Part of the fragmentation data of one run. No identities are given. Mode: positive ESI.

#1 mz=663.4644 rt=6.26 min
325.2124 (Intensität 59), 326.2152 (Intensität 14), 343.2217 (Intensität 100), 344.2251 (Intensität 20), 345.2264 (Intensität 5)
366.2386 (Intensität 10), 367.2365 (Intensität 4), 384.2488 (Intensität 14), 385.2519 (Intensität 6), 661.3876 (Intensität 3)

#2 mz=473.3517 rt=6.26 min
177.1177 (Intensität 4), 227.2007 (Intensität 40), 228.2051 (Intensität 9), 249.1896 (Intensität 3), 323.2265 (Intensität 3)
360.2072 (Intensität 3), 455.3489 (Intensität 3), 456.3358 (Intensität 3), 471.3458 (Intensität 4), 473.3455 (Intensität 100)

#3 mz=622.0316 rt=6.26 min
103.0797 (Intensität 9), 177.1116 (Intensität 7), 233.1894 (Intensität 7), 269.9375 (Intensität 14), 277.2164 (Intensität 8)
325.2166 (Intensität 7), 540.0018 (Intensität 12), 619.3912 (Intensität 12), 620.4357 (Intensität 26), 622.0328 (Intensität 100)

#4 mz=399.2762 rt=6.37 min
85.1017 (Intensität 71), 133.0892 (Intensität 97), 189.1476 (Intensität 42), 209.1281 (Intensität 49), 221.1884 (Intensität 53)
239.0080 (Intensität 41), 359.2123 (Intensität 41), 383.3489 (Intensität 100), 397.2399 (Intensität 58), 397.3156 (Intensität 60)

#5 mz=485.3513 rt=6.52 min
121.0677 (Intensität 21), 133.0868 (Intensität 37), 165.0934 (Intensität 14), 177.1140 (Intensität 29), 247.2096 (Intensität 35)
291.2317 (Intensität 27), 359.2096 (Intensität 100), 360.2131 (Intensität 18), 441.3282 (Intensität 22), 485.3535 (Intensität 99)

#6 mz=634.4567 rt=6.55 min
89.0630 (Intensität 4), 121.0679 (Intensität 5), 133.0893 (Intensität 12), 165.0926 (Intensität 3), 177.1178 (Intensität 6)
247.2105 (Intensität 12), 291.2355 (Intensität 17), 617.4367 (Intensität 16), 618.4387 (Intensität 9), 634.4628 (Intensität 100)

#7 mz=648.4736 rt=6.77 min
89.0615 (Intensität 57), 133.0853 (Intensität 39), 165.0970 (Intensität 32), 236.1636 (Intensität 26), 261.2198 (Intensität 100)
305.2560 (Intensität 27), 331.2707 (Intensität 30), 589.4344 (Intensität 31), 631.4464 (Intensität 84), 646.4501 (Intensität 27)

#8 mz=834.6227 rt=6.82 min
133.0862 (Intensität 37), 177.1152 (Intensität 16), 221.1370 (Intensität 7), 227.2036 (Intensität 6), 751.4969 (Intensität 6)
779.5635 (Intensität 6), 831.4605 (Intensität 12), 832.4547 (Intensität 8), 832.6161 (Intensität 7), 834.6171 (Intensität 100)

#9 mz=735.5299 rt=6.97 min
133.0880 (Intensität 1), 143.1083 (Intensität 1), 405.2256 (Intensität 1), 530.3759 (Intensität 1), 615.3893 (Intensität 1)
731.6028 (Intensität 2), 732.5972 (Intensität 1), 733.4874 (Intensität 2), 733.5221 (Intensität 2), 735.5228 (Intensität 100)

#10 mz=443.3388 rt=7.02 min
237.1949 (Intensität 47), 269.2270 (Intensität 55), 293.2276 (Intensität 48), 296.2914 (Intensität 100), 342.1043 (Intensität 47)
343.1190 (Intensität 47), 368.1054 (Intensität 50), 424.3525 (Intensität 50), 441.2810 (Intensität 78), 441.3856 (Intensität 47)

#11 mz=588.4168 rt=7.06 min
87.0449 (Intensität 14), 122.0734 (Intensität 11), 147.0979 (Intensität 15), 191.1288 (Intensität 12), 215.1487 (Intensität 16)
250.1913 (Intensität 12), 292.2301 (Intensität 13), 331.2880 (Intensität 10), 586.8467 (Intensität 16), 588.4099 (Intensität 100)

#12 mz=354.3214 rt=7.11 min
77.0092 (Intensität 76), 99.0660 (Intensität 47), 128.0827 (Intensität 56), 185.1657 (Intensität 46), 187.1720 (Intensität 34)
228.1275 (Intensität 44), 293.1987 (Intensität 47), 313.2811 (Intensität 36), 331.2976 (Intensität 100), 336.3019 (Intensität 37)

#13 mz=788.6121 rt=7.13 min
89.0630 (Intensität 12), 133.0869 (Intensität 7), 215.2016 (Intensität 5), 229.2129 (Intensität 13), 230.2171 (Intensität 6)
273.2412 (Intensität 12), 591.3558 (Intensität 36), 592.3592 (Intensität 13), 786.4866 (Intensität 6), 788.6110 (Intensität 100)

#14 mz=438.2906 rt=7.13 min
89.0627 (Intensität 26), 135.1185 (Intensität 20), 191.1804 (Intensität 36), 203.1819 (Intensität 41), 205.1942 (Intensität 35)
221.1338 (Intensität 15), 221.1973 (Intensität 31), 329.1956 (Intensität 15), 393.3440 (Intensität 16), 438.2880 (Intensität 100)

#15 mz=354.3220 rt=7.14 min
113.0779 (Intensität 15), 125.0965 (Intensität 8), 135.0814 (Intensität 7), 202.1649 (Intensität 8), 295.2923 (Intensität 12)
313.2851 (Intensität 7), 331.3066 (Intensität 41), 332.3027 (Intensität 18), 337.3095 (Intensität 18), 354.3193 (Intensität 100)

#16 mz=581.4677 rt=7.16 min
117.0897 (Intensität 24), 147.0995 (Intensität 34), 161.1308 (Intensität 14), 185.1890 (Intensität 32), 229.2207 (Intensität 33)
287.2574 (Intensität 49), 301.2711 (Intensität 16), 501.3746 (Intensität 100), 502.3787 (Intensität 37), 511.7411 (Intensität 18)

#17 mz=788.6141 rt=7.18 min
89.0644 (Intensität 6), 131.1069 (Intensität 9), 214.1568 (Intensität 4), 229.2150 (Intensität 7), 287.2559 (Intensität 9)
554.4318 (Intensität 4), 721.5037 (Intensität 4), 736.4513 (Intensität 4), 771.5926 (Intensität 6), 788.6088 (Intensität 100)

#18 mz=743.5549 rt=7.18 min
133.0862 (Intensität 15), 177.1096 (Intensität 15), 249.1683 (Intensität 13), 273.2423 (Intensität 11), 455.2976 (Intensität 11)
547.3368 (Intensität 100), 548.3368 (Intensität 21), 549.3309 (Intensität 11), 740.4706 (Intensität 38), 743.5547 (Intensität 12)

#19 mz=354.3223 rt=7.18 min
75.0271 (Intensität 13), 160.9909 (Intensität 13), 168.0260 (Intensität 11), 181.1951 (Intensität 11), 204.0967 (Intensität 12)
296.2886 (Intensität 12), 313.2952 (Intensität 21), 331.3018 (Intensität 73), 332.3126 (Intensität 16), 354.3214 (Intensität 100)

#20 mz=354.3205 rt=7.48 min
97.0475 (Intensität 8), 140.1500 (Intensität 9), 147.1171 (Intensität 9), 313.3157 (Intensität 8), 314.2988 (Intensität 10)
331.3025 (Intensität 82), 332.3001 (Intensität 21), 333.3092 (Intensität 9), 349.8127 (Intensität 12), 354.3162 (Intensität 100)

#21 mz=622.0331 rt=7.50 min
228.1194 (Intensität 6), 373.9619 (Intensität 7), 540.0284 (Intensität 8), 615.3508 (Intensität 6), 618.4578 (Intensität 18)
619.4149 (Intensität 12), 619.4643 (Intensität 24), 620.3951 (Intensität 9), 620.4564 (Intensität 6), 622.0240 (Intensität 100)

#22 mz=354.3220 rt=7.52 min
95.0144 (Intensität 5), 131.0872 (Intensität 5), 141.0945 (Intensität 4), 193.9028 (Intensität 4), 228.1225 (Intensität 5)
313.2881 (Intensität 6), 314.2953 (Intensität 6), 331.3029 (Intensität 36), 332.3087 (Intensität 13), 354.3178 (Intensität 100)

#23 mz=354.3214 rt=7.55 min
75.0270 (Intensität 10), 117.0746 (Intensität 16), 127.0962 (Intensität 9), 311.3020 (Intensität 11), 313.2865 (Intensität 21)
319.2390 (Intensität 10), 331.3008 (Intensität 56), 332.3030 (Intensität 17), 349.3090 (Intensität 10), 354.3183 (Intensität 100)

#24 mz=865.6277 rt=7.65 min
234.1770 (Intensität 1), 243.1028 (Intensität 1), 255.8373 (Intensität 1), 645.5801 (Intensität 1), 803.0513 (Intensität 2)
861.6684 (Intensität 4), 862.5817 (Intensität 2), 862.6652 (Intensität 2), 863.5787 (Intensität 1), 865.6210 (Intensität 100)

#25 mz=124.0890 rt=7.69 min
115.9667 (Intensität 5), 124.0879 (Intensität 100)

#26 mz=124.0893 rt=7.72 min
123.0935 (Intensität 21), 123.1163 (Intensität 13), 123.9716 (Intensität 13), 124.0882 (Intensität 100)

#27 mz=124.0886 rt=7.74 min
80.0528 (Intensität 11), 105.9529 (Intensität 10), 115.9638 (Intensität 4), 124.0886 (Intensität 100)

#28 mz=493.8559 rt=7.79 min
147.0993 (Intensität 100), 167.0460 (Intensität 39), 186.1954 (Intensität 46), 190.8997 (Intensität 36), 257.1971 (Intensität 37)
288.1928 (Intensität 67), 303.1952 (Intensität 42), 475.2814 (Intensität 52), 483.3514 (Intensität 53), 485.3418 (Intensität 64)

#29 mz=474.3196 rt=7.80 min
89.0611 (Intensität 14), 103.0758 (Intensität 7), 136.0595 (Intensität 7), 171.1704 (Intensität 12), 229.2180 (Intensität 7)
232.1245 (Intensität 8), 376.1855 (Intensität 7), 463.3260 (Intensität 12), 463.8450 (Intensität 9), 474.3129 (Intensität 100)

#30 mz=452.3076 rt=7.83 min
87.0489 (Intensität 20), 133.0905 (Intensität 22), 147.1037 (Intensität 32), 148.1106 (Intensität 22), 179.1265 (Intensität 20)
187.1000 (Intensität 29), 228.1142 (Intensität 29), 257.2642 (Intensität 23), 406.3205 (Intensität 20), 452.3094 (Intensität 100)

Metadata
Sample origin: Homo sapiens
Mass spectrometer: maXis
Preparation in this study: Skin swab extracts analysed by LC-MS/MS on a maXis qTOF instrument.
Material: skin swab extract
Project: skin swabs
